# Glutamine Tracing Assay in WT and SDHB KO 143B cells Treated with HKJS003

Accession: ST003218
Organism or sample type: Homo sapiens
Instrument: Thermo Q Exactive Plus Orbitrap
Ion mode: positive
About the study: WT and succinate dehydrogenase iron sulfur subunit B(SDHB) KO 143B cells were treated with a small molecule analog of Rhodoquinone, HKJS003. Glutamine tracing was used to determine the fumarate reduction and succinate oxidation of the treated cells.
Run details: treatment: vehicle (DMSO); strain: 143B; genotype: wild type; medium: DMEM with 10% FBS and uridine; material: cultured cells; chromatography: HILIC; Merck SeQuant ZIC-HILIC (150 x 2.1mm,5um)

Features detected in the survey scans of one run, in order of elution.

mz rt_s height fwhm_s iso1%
183.088 305 5.6e4 17 -
172.976 305 3.0e4 9 -
189.073 307 6.5e4 16 -
201.160 307 2.9e4 12 -
144.928 308 9.8e4 12 -
105.045 308 9.3e4 40 -
337.144 308 4.9e4 36 -
198.017 308 4.4e4 19 -
377.326 308 3.5e4 12 -
708.512 308 3.2e4 13 -
324.217 308 3.0e4 13 -
178.036 308 3.0e4 12 -
206.040 308 2.9e4 9 -
128.954 310 3.5e5 9 -
266.054 310 4.4e4 12 -
576.466 310 3.3e4 7 -
137.046 311 3.0e5 16 -
250.080 311 1.8e5 16 -
200.176 311 1.7e5 12 -
122.072 311 1.6e5 112 -
140.037 311 1.3e5 14 -
168.138 311 4.5e4 23 -
190.032 311 3.4e4 9 -
165.068 311 2.9e4 9 -
314.269 311 2.5e4 12 -
251.077 313 1.4e5 16 -
456.186 313 8.2e4 10 -
455.189 313 5.2e4 13 -
191.130 313 5.0e4 40 -
220.133 313 4.8e4 30 -
141.051 313 4.3e4 14 -
121.101 313 3.7e4 16 -
180.045 313 3.2e4 16 -
186.004 313 3.1e4 14 -
78.956 313 2.5e4 9 -
139.040 314 1.2e5 14 -
229.095 314 9.3e4 16 -
72.045 314 5.3e4 13 -
119.072 314 4.4e4 14 -
216.059 315 1.0e5 10 -
124.041 315 7.1e4 13 -
264.125 315 6.2e4 19 -
118.091 315 5.7e4 30 -
235.090 315 5.6e4 6 -
118.082 315 5.4e4 23 -
283.175 315 3.7e4 22 -
161.022 315 3.3e4 10 -
145.081 315 3.3e4 16 -
212.165 315 3.2e4 16 -
203.103 317 6.8e4 20 -
186.076 317 4.2e4 22 -
167.118 317 3.3e4 19 -
192.090 318 1.2e5 14 -
130.123 318 1.1e5 60 -
142.159 318 8.5e4 53 -
159.028 318 5.7e4 17 -
150.078 318 5.3e4 40 -
232.096 318 3.7e4 9 -
267.135 318 3.3e4 7 -
148.097 320 2.7e5 13 -
253.056 320 1.5e5 14 -
163.087 320 1.2e5 13 -
174.149 320 7.1e4 92 -
286.238 320 5.8e4 46 -
184.133 320 4.7e4 32 -
280.163 320 4.3e4 27 -
237.196 320 4.1e4 23 -
385.178 320 4.0e4 40 -
96.064 320 3.6e4 7 -
222.149 320 3.1e4 14 -
231.074 321 2.3e5 10 -
146.060 321 2.0e5 11 -
133.108 321 1.2e5 7 -
120.045 321 1.1e5 13 -
210.079 321 1.1e5 32 -
127.123 321 8.5e4 22 -
357.147 321 8.4e4 151 -
132.090 321 8.1e4 7 -
150.055 321 6.3e4 32 -
139.988 321 5.9e4 115 -
223.169 321 5.8e4 101 -
205.086 321 4.8e4 29 -
201.124 321 4.6e4 46 -
241.216 321 4.2e4 37 -
236.150 321 3.9e4 9 -
182.093 321 3.8e4 11 -
258.109 321 3.6e4 7 -
168.150 321 3.5e4 23 -
200.201 321 3.0e4 22 -
160.076 321 2.9e4 9 -
132.095 323 1.6e5 14 -
86.094 323 1.5e5 26 -
183.113 323 1.1e5 20 -
174.055 323 9.5e4 14 -
416.261 323 8.8e4 13 -
271.073 323 7.6e4 17 -
348.175 323 6.5e4 26 -
746.606 323 6.1e4 16 -
272.070 323 5.5e4 21 -
261.044 323 5.2e4 10 -
86.104 323 4.4e4 9 -
102.067 323 4.1e4 10 -
342.096 323 4.0e4 10 -
156.113 323 3.6e4 26 -
123.092 323 3.6e4 11 -
144.102 324 2.9e5 19 -
222.116 324 1.8e5 34 -
132.091 324 1.6e5 10 -
174.125 324 1.3e5 7 -
107.967 324 1.1e5 22 -
132.114 324 1.1e5 7 -
760.585 324 1.1e5 24 60
158.081 324 9.3e4 17 -
329.143 324 7.6e4 16 -
148.994 324 6.7e4 20 -
253.156 324 6.2e4 23 -
232.170 324 6.0e4 9 -
319.055 324 5.8e4 13 -
206.154 324 5.4e4 92 -
355.129 324 5.2e4 14 -
277.151 324 5.1e4 16 -
97.040 324 4.8e4 36 -
160.097 324 4.6e4 24 -
832.241 324 4.0e4 22 -
165.102 324 3.9e4 20 -
86.071 324 3.4e4 7 -
203.082 325 3.6e5 14 -
132.109 325 2.2e5 11 -
154.084 325 1.6e5 14 -
132.093 325 1.4e5 16 -
236.124 325 1.2e5 37 -
326.193 325 1.2e5 14 -
132.056 325 8.9e4 10 -
175.087 325 8.5e4 13 -
319.116 325 8.4e4 16 -
786.601 325 8.2e4 13 -
132.121 325 6.3e4 7 -
94.046 325 6.2e4 16 -
142.098 325 5.2e4 46 -
209.069 325 5.2e4 16 -
168.123 325 4.5e4 50 -
117.066 325 4.4e4 10 -
387.154 325 4.1e4 11 -
121.102 325 3.5e4 10 -
132.112 327 1.3e5 32 -
335.106 327 1.1e5 20 -
177.063 327 9.0e4 30 -
475.321 327 8.6e4 39 -
253.130 327 7.1e4 14 -
341.098 327 7.1e4 20 -
188.129 327 5.8e4 11 -
250.095 327 5.2e4 16 -
158.151 327 4.9e4 6 -
215.158 327 4.5e4 11 -
147.056 327 3.9e4 16 -
146.154 328 7.3e4 57 -
152.082 328 6.9e4 45 -
611.186 328 6.6e4 30 -
248.104 328 6.5e4 16 -
217.093 328 6.0e4 19 -
194.085 330 1.9e5 42 -
154.087 330 9.8e4 46 -
213.149 330 6.3e4 147 -
164.071 330 5.2e4 20 -
245.150 330 5.0e4 20 -
155.107 330 3.1e4 16 -
162.076 331 1.5e5 16 -
141.139 331 5.5e4 40 -
112.095 331 4.5e4 10 -
180.045 331 4.0e4 10 -
162.079 331 3.7e4 13 -
178.159 331 3.6e4 14 -
164.144 331 3.3e4 7 -
167.093 333 3.7e5 14 -
271.166 333 3.3e5 13 -
219.098 333 3.1e5 17 -
121.081 333 3.1e5 16 -
163.073 333 6.8e4 13 -
100.040 333 5.4e4 37 -
266.063 333 5.0e4 16 -
208.098 334 3.0e5 16 -
270.073 334 2.8e5 20 -
146.980 334 2.3e5 287 -
247.087 334 2.0e5 17 -
204.113 334 1.6e5 11 -
225.111 334 1.6e5 14 -
167.087 334 1.5e5 13 -
198.088 334 1.3e5 13 -
247.093 334 8.9e4 19 -
124.041 334 8.1e4 34 -
179.100 334 7.8e4 16 -
163.112 334 5.3e4 184 -
126.055 334 4.8e4 9 -
263.061 334 4.7e4 14 -
365.207 334 4.2e4 37 -
289.274 334 3.9e4 6 -
246.153 334 3.0e4 9 -
225.105 336 3.7e5 19 -
76.076 336 2.0e5 16 -
241.080 336 1.9e5 17 -
202.119 336 8.1e4 17 -
212.054 336 7.4e4 16 -
149.082 336 5.3e4 36 -
177.091 337 2.1e5 16 -
290.086 337 1.9e5 14 -
135.061 337 9.7e4 29 -
169.097 337 9.4e4 29 -
200.049 337 8.7e4 11 -
174.014 337 8.1e4 16 -
135.067 337 8.0e4 19 -
91.055 337 7.5e4 10 -
239.106 337 6.5e4 10 -
205.121 337 5.3e4 9 -
229.119 337 5.2e4 14 -
227.201 337 3.6e4 7 -
199.176 337 3.5e4 20 -
180.028 338 2.3e5 14 -
155.081 338 7.7e4 30 -
145.050 338 6.5e4 7 -
306.060 338 6.4e4 14 -
141.051 338 5.0e4 11 -
200.165 338 4.2e4 39 -
85.029 340 2.2e5 19 -
357.203 340 1.2e5 19 -
370.234 340 1.1e5 14 -
156.102 340 7.8e4 62 -
205.120 340 7.3e4 17 -
151.087 340 6.4e4 36 -
86.123 340 6.2e4 7 -
152.107 340 6.1e4 148 -
110.097 340 5.2e4 6 -
251.054 340 4.8e4 19 -
118.081 341 2.5e5 19 -
307.044 341 2.4e5 16 -
190.108 341 1.9e5 46 -
297.243 341 5.4e4 69 -
101.060 341 4.0e4 11 -
80.050 343 3.4e5 23 -
204.114 343 1.5e5 11 -
269.088 343 9.0e4 17 -
300.121 343 8.6e4 17 -
160.097 343 7.9e4 11 -
150.092 343 6.2e4 37 -
86.072 343 5.5e4 7 -
172.147 343 5.4e4 17 -
72.045 343 4.9e4 84 -
79.042 344 1.6e5 26 -
106.087 344 1.3e5 16 -
105.045 344 1.2e5 13 -
172.097 344 1.0e5 19 -
268.104 344 9.2e4 23 -
371.163 344 7.9e4 40 -
294.061 344 7.5e4 10 -
158.158 344 7.2e4 7 -
158.173 344 7.1e4 60 -
115.076 344 6.5e4 16 -
97.065 344 6.3e4 49 -
377.229 344 6.1e4 82 -
106.066 344 6.0e4 16 -
180.138 344 5.6e4 19 -
220.133 344 5.2e4 43 -
115.070 344 4.9e4 10 -
105.070 344 4.2e4 6 -
118.066 346 2.0e5 9 -
280.139 346 1.4e5 13 -
118.100 346 1.3e5 9 -
118.073 346 1.3e5 11 -
118.128 346 1.1e5 11 -
132.087 346 9.8e4 19 -
174.125 346 9.8e4 27 -
393.206 346 8.1e4 35 -
156.042 346 7.8e4 19 -
82.066 346 7.2e4 27 -
140.037 346 7.0e4 19 -
89.060 346 6.5e4 55 -
219.080 346 6.1e4 16 -
168.069 346 6.0e4 19 -
213.094 346 6.0e4 40 -
169.134 346 5.9e4 204 -
334.093 346 5.4e4 9 -
84.056 346 5.1e4 14 -
420.332 346 4.8e4 52 -
172.040 347 2.4e5 11 -
99.056 347 1.6e5 111 -
134.031 347 1.4e5 14 -
84.045 347 8.9e4 22 -
191.085 347 8.2e4 11 -
130.164 347 7.3e4 32 -
192.175 347 7.1e4 32 -
312.111 347 7.0e4 9 -
255.196 347 6.6e4 30 -
105.074 347 5.6e4 20 -
383.218 347 5.5e4 60 -
171.109 347 5.3e4 20 -
171.117 347 5.1e4 20 -
105.037 348 9.5e4 13 -
206.095 348 8.9e4 11 -
85.011 348 8.6e4 10 -
129.066 348 8.4e4 121 -
205.107 348 7.2e4 9 -
377.011 348 7.1e4 13 -
153.091 348 6.7e4 140 -
388.254 348 6.0e4 30 -
140.068 350 2.3e5 16 -
126.067 350 1.6e5 30 -
105.051 350 1.0e5 9 -
143.073 350 6.8e4 9 -
163.098 350 5.9e4 20 -
248.237 350 5.8e4 35 -
130.065 350 5.7e4 17 -
160.076 350 4.7e4 14 -
127.073 350 4.7e4 13 -
159.092 351 3.3e5 14 -
118.066 351 3.2e5 17 -
150.053 351 2.7e5 9 -
144.081 351 2.6e5 14 -
118.077 351 1.3e5 13 -
234.054 351 1.3e5 14 -
118.075 351 1.2e5 9 -
118.129 351 9.6e4 13 -
105.045 351 8.2e4 9 -
74.095 351 7.7e4 60 -
269.248 351 7.1e4 29 -
258.109 351 6.2e4 14 -
105.001 351 5.9e4 11 -
158.151 351 5.7e4 9 -
184.133 351 3.8e4 39 -
132.081 353 2.4e5 14 -
118.095 353 1.8e5 16 -
243.053 353 1.5e5 11 -
118.098 353 1.5e5 13 -
141.114 353 1.5e5 13 -
170.060 353 1.2e5 11 -
150.071 353 6.8e4 9 -
213.054 353 5.7e4 10 -
220.087 353 5.0e4 6 -
240.062 353 4.7e4 12 -
202.144 353 4.3e4 27 -
138.066 353 4.1e4 49 -
201.124 353 3.6e4 32 -
248.149 354 3.4e5 16 12
178.074 354 3.1e5 14 -
189.087 354 2.3e5 14 -
130.050 354 2.0e5 33 -
235.081 354 1.9e5 26 -
211.069 354 1.4e5 12 -
198.105 354 1.2e5 16 -
321.079 354 7.3e4 7 -
253.119 354 6.5e4 14 -
217.077 354 6.4e4 9 -
131.165 354 6.0e4 35 -
560.471 354 5.9e4 54 -
113.060 354 5.5e4 56 -
163.112 354 3.9e4 38 -
150.027 354 3.4e4 14 -
254.081 356 6.6e4 12 -
195.095 356 6.2e4 14 -
137.071 356 5.6e4 52 -
164.144 356 3.8e4 33 -
227.064 357 7.8e4 16 -
186.149 357 7.5e4 50 -
188.128 357 4.6e4 59 -
265.035 357 4.6e4 14 -
234.015 359 8.6e4 10 -
130.154 359 8.0e4 17 -
227.201 359 5.6e4 10 -
151.087 359 4.6e4 51 -
100.040 359 4.0e4 35 -
232.170 359 3.8e4 19 -
192.024 360 2.4e5 14 -
206.190 360 5.7e4 49 -
93.045 360 3.5e4 13 -
113.048 361 1.6e5 6 -
100.051 361 8.5e4 43 -
180.102 361 4.3e4 45 -
75.058 361 3.6e4 23 -
126.077 361 2.7e4 10 -
130.164 363 9.0e4 46 -
121.040 363 8.7e4 19 -
283.046 363 3.0e4 12 -
119.016 364 5.6e4 7 -
160.108 364 5.4e4 15 -
212.106 364 3.0e4 7 -
138.055 366 2.5e5 16 -
322.187 366 6.5e4 17 -
237.087 366 5.6e4 22 -
149.096 366 4.3e4 17 -
82.014 366 4.1e4 30 -
167.016 366 2.9e4 16 -
267.072 367 1.7e5 15 -
271.133 367 4.9e4 16 -
120.066 367 2.9e4 22 -
113.048 369 3.4e5 12 -
178.086 369 1.6e5 15 -
245.090 369 1.5e5 15 -
228.098 369 1.2e5 16 -
487.178 369 4.5e4 6 -
286.661 369 3.6e4 14 -
196.170 369 2.8e4 12 -
154.990 370 2.0e5 6 -
